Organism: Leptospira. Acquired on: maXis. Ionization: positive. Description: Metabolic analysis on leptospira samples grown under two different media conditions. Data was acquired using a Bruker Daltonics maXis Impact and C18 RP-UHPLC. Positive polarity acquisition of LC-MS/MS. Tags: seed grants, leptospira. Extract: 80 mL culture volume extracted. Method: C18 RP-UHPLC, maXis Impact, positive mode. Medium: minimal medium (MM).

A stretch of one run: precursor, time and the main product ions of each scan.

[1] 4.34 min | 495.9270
73.0239|5.7
87.0385|25.9
89.0539|100.0
91.0420|8.5
95.0428|8.7
99.0373|9.1
102.0619|5.0
111.0371|15.7
113.0525|9.9
131.0623|9.1
133.0775|98.7
134.0814|9.5
137.0511|12.8
155.0617|13.1
177.1013|28.0
195.1106|6.9
287.1314|5.2
437.2069|5.4

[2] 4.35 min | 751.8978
87.0382|14.6
89.0539|52.7
131.0619|7.8
133.0776|100.0
134.0808|7.1
137.0510|5.9
155.0606|8.3
175.0862|7.6
177.1013|44.7
221.1249|8.4
239.1342|8.9
243.1072|6.3
283.1575|10.4
287.1312|6.1
327.1810|8.3
331.1540|6.5
371.2034|7.4
375.1776|6.1

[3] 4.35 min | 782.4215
87.0385|10.9
89.0539|47.8
131.0619|8.6
133.0776|100.0
134.0811|7.5
155.0607|8.8
175.0856|8.4
177.1012|45.3
221.1246|10.4
239.1337|8.0
283.1571|10.3
287.1302|8.0
327.1803|9.2
331.1534|8.0
371.2042|7.3
375.1764|7.6
419.1992|7.1
525.2525|6.8

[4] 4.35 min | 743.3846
87.0383|13.3
89.0541|58.8
131.0620|9.2
133.0774|100.0
134.0807|8.7
137.0515|6.3
155.0610|8.7
175.0856|6.8
177.1010|42.0
221.1262|8.0
239.1339|7.5
283.1560|6.6
287.1306|7.0
331.1531|6.7
481.2310|6.4
525.2524|7.9
740.3463|9.4
740.8479|7.5

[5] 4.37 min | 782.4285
87.0392|12.9
89.0547|53.3
131.0630|8.2
133.0787|100.0
134.0823|7.3
155.0622|7.8
175.0874|7.9
177.1028|44.1
221.1266|9.8
239.1363|7.5
283.1597|9.4
287.1337|6.9
327.1832|8.9
331.1567|6.8
371.2070|7.4
481.2344|6.8
525.2573|7.4
569.2805|6.5

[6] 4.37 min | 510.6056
73.0245|6.3
87.0392|22.8
89.0546|99.8
91.0418|8.9
95.0439|8.0
99.0384|7.6
111.0377|15.8
113.0536|12.7
131.0635|6.9
133.0787|100.0
134.0824|8.9
137.0523|15.3
155.0631|11.7
177.1028|29.3
195.1128|7.5
239.1373|6.1
437.2098|6.4
481.2335|5.9

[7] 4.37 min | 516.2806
87.0390|23.6
89.0545|86.8
95.0438|7.7
99.0387|8.3
111.0375|14.8
113.0534|8.7
131.0627|8.8
133.0786|100.0
134.0824|8.5
137.0524|14.4
151.0892|6.6
155.0613|11.5
177.1026|34.3
195.1119|7.3
239.1352|7.9
393.1880|8.3
437.2109|12.9
481.2344|16.4

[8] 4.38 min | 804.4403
87.0391|10.6
89.0545|46.7
131.0629|8.2
133.0786|100.0
134.0820|7.2
155.0621|9.0
175.0871|8.2
177.1026|44.8
221.1259|9.9
239.1357|7.7
283.1596|9.9
287.1330|7.3
327.1829|8.3
331.1562|7.1
371.2070|7.7
375.1799|7.0
419.2033|6.9
525.2570|6.4

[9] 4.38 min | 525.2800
87.0388|23.7
89.0546|94.5
91.0420|5.9
95.0435|7.4
99.0384|7.9
111.0379|13.6
113.0532|10.0
131.0630|7.2
133.0787|100.0
134.0822|7.6
137.0521|14.0
155.0619|12.2
175.0862|6.0
177.1024|30.8
195.1119|7.0
199.0856|5.7
239.1359|5.5
481.2333|8.5

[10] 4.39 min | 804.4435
87.0395|12.9
89.0550|52.0
131.0635|8.3
133.0793|100.0
134.0825|7.4
137.0529|6.4
155.0627|8.4
175.0880|7.6
177.1035|45.0
221.1275|9.7
239.1372|7.3
283.1609|9.1
287.1341|6.5
327.1846|8.4
331.1581|6.6
371.2086|7.1
375.1825|6.6
415.2318|6.3

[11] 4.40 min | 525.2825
73.0245|5.4
87.0393|22.2
89.0549|85.3
91.0429|5.4
95.0437|5.8
99.0387|5.4
111.0386|11.0
113.0534|7.5
131.0635|7.5
133.0793|100.0
134.0821|6.5
137.0531|14.0
155.0633|11.7
177.1033|30.1
195.1137|5.1
221.1272|5.1
239.1362|6.3
437.2120|5.7

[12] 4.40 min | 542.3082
87.0393|21.3
89.0550|86.2
91.0423|5.9
95.0442|7.0
99.0389|8.6
111.0381|12.0
113.0537|8.1
131.0636|7.4
133.0791|100.0
134.0830|7.2
137.0529|12.0
155.0628|11.7
175.0874|5.7
177.1033|31.6
195.1128|6.8
437.2114|7.1
481.2354|9.3
525.2586|8.1

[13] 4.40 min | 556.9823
87.0397|17.3
89.0550|69.7
111.0384|10.4
113.0540|8.6
131.0636|8.1
133.0792|100.0
134.0828|7.4
137.0527|9.9
155.0628|11.1
175.0880|6.3
177.1035|37.5
195.1128|6.9
239.1366|7.4
283.1609|7.0
393.1880|8.3
437.2118|10.1
481.2355|14.1
525.2594|12.9

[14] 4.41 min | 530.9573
73.0262|6.3
87.0391|19.7
89.0550|81.2
91.0422|6.3
99.0389|7.5
111.0381|6.6
113.0535|8.2
133.0792|100.0
134.0812|6.3
137.0530|8.7
155.0618|10.0
175.0880|5.6
177.1033|32.2
239.1360|6.8
393.1932|5.7
437.2153|10.7
481.2350|13.4
525.2589|14.1

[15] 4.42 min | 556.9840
87.0397|19.3
89.0553|81.9
95.0446|6.4
111.0385|11.1
113.0546|7.9
131.0640|8.0
133.0797|100.0
134.0830|7.1
137.0533|10.4
155.0630|11.4
175.0885|6.1
177.1040|35.0
221.1282|5.9
239.1370|7.0
393.1903|6.0
437.2142|7.9
481.2382|11.0
525.2598|10.6

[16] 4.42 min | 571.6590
87.0398|16.2
89.0554|67.0
111.0385|8.3
113.0542|7.7
131.0642|7.6
133.0796|100.0
134.0831|7.0
137.0533|8.2
155.0634|9.8
177.1039|36.1
221.1284|6.8
239.1380|6.4
283.1614|6.5
393.1892|8.0
437.2146|9.7
481.2370|12.6
525.2606|11.5
569.2842|10.7

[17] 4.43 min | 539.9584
73.0249|6.0
87.0397|25.3
89.0553|89.9
91.0428|6.2
95.0447|6.0
99.0392|7.0
111.0389|12.6
113.0539|8.5
131.0646|8.7
133.0797|100.0
134.0832|6.6
137.0537|11.5
155.0631|11.3
177.1040|30.6
195.1127|6.1
239.1388|6.8
437.2132|6.0
481.2372|6.8

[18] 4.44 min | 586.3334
87.0396|14.7
89.0552|64.8
111.0387|9.0
113.0545|7.3
131.0636|7.3
133.0796|100.0
134.0832|7.6
137.0530|8.2
155.0632|10.0
177.1040|38.7
221.1277|7.7
239.1382|6.7
283.1612|5.8
393.1897|6.9
437.2142|8.2
481.2373|11.4
525.2612|12.0
569.2844|8.4

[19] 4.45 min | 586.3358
87.0398|16.3
89.0556|70.4
111.0390|8.0
113.0547|7.8
131.0647|6.8
133.0802|100.0
134.0835|7.1
137.0540|8.1
155.0638|10.1
177.1045|37.7
221.1290|6.7
239.1384|6.8
283.1625|6.4
393.1917|8.0
437.2150|9.5
481.2388|12.4
525.2632|12.0
569.2884|9.3

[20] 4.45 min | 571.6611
87.0401|18.2
89.0556|79.4
111.0388|8.1
113.0544|8.7
131.0649|7.2
133.0802|100.0
134.0833|7.0
137.0541|9.8
155.0640|10.3
175.0889|5.9
177.1048|35.6
221.1289|6.5
239.1387|6.6
283.1624|6.6
437.2155|7.2
481.2406|10.1
525.2628|9.5
569.2876|7.8

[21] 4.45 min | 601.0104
87.0399|15.2
89.0557|65.7
111.0389|7.9
113.0546|6.5
131.0645|6.8
133.0802|100.0
134.0837|7.1
137.0538|8.1
155.0639|9.1
175.0890|6.1
177.1047|39.5
221.1287|7.8
239.1380|6.2
327.1870|6.2
437.2160|7.7
481.2387|10.6
525.2627|9.5
569.2869|9.6

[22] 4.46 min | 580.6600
87.0403|16.9
89.0556|70.8
111.0392|8.5
113.0545|8.5
131.0652|7.8
133.0801|100.0
134.0838|8.2
137.0536|9.0
155.0637|9.8
177.1048|36.7
239.1390|7.9
283.1637|6.1
327.1869|5.8
393.1905|6.2
437.2126|6.3
481.2381|10.1
525.2652|8.5
569.2880|8.1

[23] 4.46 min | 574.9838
87.0401|17.5
89.0556|73.2
111.0391|9.5
113.0546|8.0
131.0643|6.6
133.0802|100.0
134.0837|7.6
137.0539|7.5
155.0637|9.9
177.1046|38.0
221.1291|6.5
239.1391|6.1
283.1623|6.4
393.1911|7.2
437.2150|9.2
481.2385|11.1
525.2645|12.6
569.2858|11.4

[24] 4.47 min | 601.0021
87.0389|16.2
89.0544|70.5
111.0376|8.2
113.0532|7.0
131.0625|7.2
133.0786|100.0
134.0820|7.7
137.0521|7.3
155.0614|8.8
177.1024|36.0
221.1258|7.4
239.1351|6.4
283.1591|7.0
393.1868|6.4
437.2088|8.8
481.2326|11.1
525.2557|12.6
569.2795|10.1

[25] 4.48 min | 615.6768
87.0389|14.6
89.0546|62.5
111.0378|7.1
113.0533|6.5
131.0627|6.5
133.0784|100.0
134.0815|6.4
137.0516|8.7
155.0615|9.3
177.1024|42.9
221.1261|8.4
239.1361|6.4
283.1596|6.4
393.1865|6.6
437.2091|7.2
481.2329|9.3
525.2564|11.0
569.2806|10.5

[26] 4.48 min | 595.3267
87.0387|16.5
89.0544|73.9
111.0378|9.8
113.0530|7.6
131.0629|6.5
133.0784|100.0
134.0818|7.3
137.0517|7.9
155.0614|9.1
175.0875|5.8
177.1023|37.2
199.0858|5.6
221.1258|7.3
239.1344|7.6
283.1587|7.4
481.2313|8.1
525.2559|9.4
569.2784|8.6

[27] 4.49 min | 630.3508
87.0391|13.0
89.0546|60.0
111.0376|6.2
113.0530|6.4
131.0624|7.8
133.0785|100.0
134.0816|8.4
137.0531|6.4
155.0616|7.9
175.0863|6.0
177.1026|37.4
221.1260|8.9
239.1353|6.3
283.1592|6.5
437.2100|7.3
481.2332|9.4
525.2563|10.0
569.2791|8.3

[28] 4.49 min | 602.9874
87.0390|16.7
89.0545|72.8
111.0377|7.0
113.0532|8.3
131.0628|7.0
133.0785|100.0
134.0815|7.8
137.0520|8.2
155.0618|8.7
175.0865|6.2
177.1025|37.5
221.1261|8.3
239.1352|6.8
283.1592|6.7
437.2100|8.0
481.2330|10.4
525.2562|12.3
569.2808|9.9

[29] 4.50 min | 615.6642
87.0370|16.7
89.0527|68.3
111.0355|7.7
113.0507|8.0
131.0603|8.2
133.0756|100.0
134.0791|7.0
137.0494|8.6
155.0583|10.3
175.0835|7.0
177.0987|39.7
221.1216|8.0
283.1528|6.9
437.2014|7.4
481.2234|10.3
525.2451|11.7
569.2675|10.7
613.2907|7.2

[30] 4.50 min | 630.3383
87.0372|13.4
89.0526|64.7
111.0349|6.9
113.0513|6.7
131.0605|6.9
133.0756|100.0
134.0791|8.3
137.0492|7.1
155.0586|8.2
177.0987|43.3
221.1216|9.0
283.1535|6.5
327.1754|6.8
437.2014|7.5
481.2224|9.4
525.2449|11.5
569.2684|10.6
613.2884|7.3
